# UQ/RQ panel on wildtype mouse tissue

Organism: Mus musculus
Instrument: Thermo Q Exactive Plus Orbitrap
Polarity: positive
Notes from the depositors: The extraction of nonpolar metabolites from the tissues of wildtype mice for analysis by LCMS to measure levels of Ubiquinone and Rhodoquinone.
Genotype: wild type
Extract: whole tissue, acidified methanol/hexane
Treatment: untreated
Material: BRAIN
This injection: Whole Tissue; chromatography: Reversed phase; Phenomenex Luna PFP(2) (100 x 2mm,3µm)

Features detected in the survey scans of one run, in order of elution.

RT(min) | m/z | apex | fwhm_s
9.97 | 803.438 | 5.6e4 | 3
9.97 | 789.012 | 3.1e4 | 3
9.97 | 800.626 | 4.7e4 | 5
9.97 | 793.006 | 3.1e4 | 1
9.97 | 824.463 | 4.0e4 | 1
9.97 | 771.989 | 2.5e4 | 2
9.97 | 740.247 | 2.5e4 | 1
9.97 | 883.516 | 4.4e4 | 1
9.97 | 830.425 | 3.8e4 | 2
9.97 | 819.449 | 3.3e4 | 1
9.97 | 889.578 | 3.1e4 | 2
9.98 | 892.643 | 4.7e4 | 3
9.98 | 941.488 | 6.3e4 | 2
9.98 | 877.558 | 4.7e4 | 1
9.98 | 749.252 | 3.6e4 | 4
9.98 | 761.816 | 3.1e4 | 4
9.98 | 826.481 | 2.7e4 | 1
9.98 | 849.469 | 4.4e4 | 3
9.98 | 725.533 | 3.5e4 | 2
9.98 | 915.445 | 2.8e4 | 1
9.98 | 745.574 | 6.0e4 | 2
9.98 | 631.561 | 2.5e4 | 3
9.98 | 708.529 | 2.5e4 | 1
9.99 | 905.587 | 4.2e4 | 2
9.99 | 764.237 | 3.9e4 | 4
9.99 | 799.549 | 3.2e4 | 1
9.99 | 773.581 | 6.1e4 | 2
9.99 | 820.590 | 3.9e4 | 5
9.99 | 942.495 | 3.9e4 | 1
9.99 | 903.493 | 3.7e4 | 1
9.99 | 846.481 | 3.5e4 | 1
10.00 | 890.468 | 1.1e5 | 7
10.00 | 848.445 | 6.6e4 | 1
10.00 | 838.436 | 4.5e4 | 1
10.00 | 717.545 | 4.4e4 | 6
10.00 | 803.456 | 4.2e4 | 1
10.00 | 749.812 | 3.6e4 | 2
10.00 | 944.564 | 2.7e4 | 2
10.00 | 784.995 | 2.5e4 | 2
10.00 | 870.458 | 4.8e4 | 3
10.00 | 748.311 | 5.1e4 | 1
10.00 | 863.539 | 4.3e4 | 5
10.00 | 897.488 | 2.9e4 | 1
10.01 | 852.456 | 5.8e4 | 1
10.01 | 748.247 | 6.1e4 | 3
10.01 | 944.552 | 4.9e4 | 4
10.01 | 766.248 | 3.0e4 | 3
10.01 | 848.460 | 4.1e4 | 1
10.01 | 870.433 | 6.5e4 | 3
10.01 | 807.065 | 2.9e4 | 2
10.01 | 920.564 | 7.1e4 | 1
10.01 | 934.542 | 3.5e4 | 1
10.01 | 868.454 | 3.4e4 | 5
10.01 | 905.602 | 2.5e4 | 1
10.02 | 864.451 | 3.7e4 | 2
10.02 | 817.564 | 6.7e4 | 1
10.02 | 912.594 | 3.4e4 | 5
10.02 | 875.507 | 3.0e4 | 1
10.02 | 896.537 | 6.6e4 | 1
10.02 | 900.585 | 6.6e4 | 2
10.02 | 938.441 | 4.0e4 | 2
10.02 | 946.454 | 3.8e4 | 1
10.02 | 912.436 | 3.7e4 | 4
10.02 | 944.563 | 3.5e4 | 1
10.02 | 956.452 | 2.5e4 | 2
10.02 | 908.527 | 1.1e5 | 4
10.02 | 794.557 | 9.1e4 | 1
10.02 | 866.436 | 6.9e4 | 2
10.02 | 855.579 | 6.8e4 | 2
10.02 | 893.526 | 6.6e4 | 2
10.02 | 964.529 | 6.6e4 | 3
10.02 | 966.546 | 6.0e4 | 3
10.02 | 876.461 | 5.2e4 | 1
10.02 | 986.547 | 4.4e4 | 1
10.02 | 726.551 | 4.2e4 | 4
10.02 | 924.557 | 4.1e4 | 1
10.02 | 897.520 | 3.8e4 | 1
10.02 | 806.057 | 3.1e4 | 2
10.02 | 869.474 | 3.1e4 | 1
10.02 | 906.637 | 2.9e4 | 3
10.03 | 910.552 | 1.0e5 | 3
10.03 | 819.572 | 7.8e4 | 2
10.03 | 896.552 | 6.4e4 | 1
10.03 | 794.059 | 5.1e4 | 3
10.03 | 898.548 | 4.6e4 | 2
10.03 | 932.519 | 3.7e4 | 3
10.03 | 913.450 | 3.5e4 | 7
10.03 | 871.453 | 3.2e4 | 4
10.03 | 738.517 | 3.0e4 | 3
10.03 | 723.506 | 2.8e4 | 3
10.03 | 861.493 | 9.4e4 | 2
10.03 | 929.488 | 6.9e4 | 3
10.03 | 842.556 | 6.0e4 | 2
10.03 | 969.559 | 4.2e4 | 3
10.03 | 938.428 | 4.1e4 | 2
10.03 | 996.464 | 2.9e4 | 2
10.03 | 928.466 | 9.4e4 | 2
10.03 | 862.541 | 8.0e4 | 5
10.03 | 905.590 | 4.4e4 | 1
10.03 | 970.477 | 3.8e4 | 2
